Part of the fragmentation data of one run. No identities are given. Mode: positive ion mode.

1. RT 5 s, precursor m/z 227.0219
55.0548: 68.1% / 57.0341: 36.0% / 57.0705: 96.7% / 69.0703: 100.0% / 71.0860: 46.2% / 83.0858: 63.9% / 95.0861: 34.3% / 97.1012: 39.5% / 109.1021: 39.6% / 145.1007: 32.4%.

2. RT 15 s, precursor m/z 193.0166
57.0705: 60.1% / 73.0474: 64.6% / 93.0701: 62.8% / 104.0710: 99.4% / 107.0858: 67.0% / 109.1012: 68.3% / 121.1013: 73.7% / 133.1009: 61.0% / 135.1167: 79.4% / 167.0550: 100.0%.

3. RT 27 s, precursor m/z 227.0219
55.0550: 100.0% / 57.0707: 85.8% / 69.0704: 79.7% / 79.0544: 42.3% / 81.0702: 58.0% / 83.0859: 94.1% / 95.0859: 63.3% / 109.1016: 53.0% / 125.0707: 51.2% / 211.1085: 44.5%.

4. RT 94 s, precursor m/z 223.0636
93.0703: 65.2% / 95.0857: 61.1% / 107.0857: 70.8% / 119.0854: 59.6% / 121.1011: 69.3% / 123.0803: 74.0% / 135.0802: 55.6% / 149.0962: 54.0% / 155.9744: 100.0% / 200.9720: 63.2%.

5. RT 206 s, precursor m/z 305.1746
74.0970: 100.0% / 93.0703: 63.4% / 105.0702: 60.3% / 107.0857: 66.1% / 121.1012: 62.6% / 135.0805: 74.5% / 145.1011: 59.4% / 241.1580: 64.2% / 259.1696: 67.0% / 305.1721: 79.6%.

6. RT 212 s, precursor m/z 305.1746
93.0703: 59.2% / 95.0860: 58.8% / 107.0859: 100.0% / 119.0859: 64.7% / 145.1015: 61.3% / 213.1271: 70.6% / 241.1576: 80.2% / 259.1681: 86.5% / 287.2002: 86.1% / 305.1729: 74.2%.

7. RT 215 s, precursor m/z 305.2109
81.0703: 50.7% / 85.0652: 61.7% / 95.0860: 51.1% / 105.0703: 45.3% / 107.0858: 73.7% / 119.0856: 44.9% / 213.1273: 57.5% / 259.1325: 48.2% / 287.1989: 100.0% / 305.2092: 97.9%.

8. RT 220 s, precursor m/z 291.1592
95.0861: 38.0% / 107.0860: 45.3% / 119.0857: 35.2% / 123.0808: 41.7% / 135.0804: 41.1% / 145.1010: 35.1% / 227.1425: 53.0% / 245.1529: 43.3% / 273.1497: 35.0% / 291.1574: 100.0%.

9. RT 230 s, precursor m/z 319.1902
74.0970: 71.4% / 81.0704: 58.6% / 93.0704: 47.3% / 95.0859: 63.0% / 107.0859: 60.0% / 119.0857: 55.5% / 121.1013: 47.6% / 283.1693: 56.5% / 301.1790: 59.3% / 319.1884: 100.0%.

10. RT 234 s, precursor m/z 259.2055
81.0705: 97.9% / 93.0703: 67.5% / 95.0859: 100.0% / 107.0858: 75.0% / 119.0857: 85.9% / 121.1014: 81.2% / 145.1012: 92.4% / 159.1169: 81.5% / 171.1167: 80.2% / 259.2025: 68.8%.

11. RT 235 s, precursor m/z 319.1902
81.0705: 78.8% / 93.0704: 70.2% / 95.0859: 73.8% / 107.0858: 88.0% / 119.0857: 76.6% / 133.1012: 66.8% / 145.1012: 66.1% / 227.1064: 95.8% / 301.1786: 100.0% / 319.1888: 90.2%.

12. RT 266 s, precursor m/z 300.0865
81.0703: 21.8% / 95.0858: 27.9% / 107.0857: 26.3% / 109.1014: 30.3% / 119.0857: 20.4% / 121.1013: 21.1% / 133.1010: 23.2% / 137.0961: 20.8% / 145.1012: 20.2% / 300.0865: 100.0%.

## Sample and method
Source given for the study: environmental samples
Instrument: Q Exactive HF
Preparation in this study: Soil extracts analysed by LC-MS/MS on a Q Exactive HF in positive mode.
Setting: forest
Material: forest soil
Method: positive mode LC-MS/MS, Q Exactive HF
Dataset: Tuebingen Forest Soil Meta-Metabolome
MassIVE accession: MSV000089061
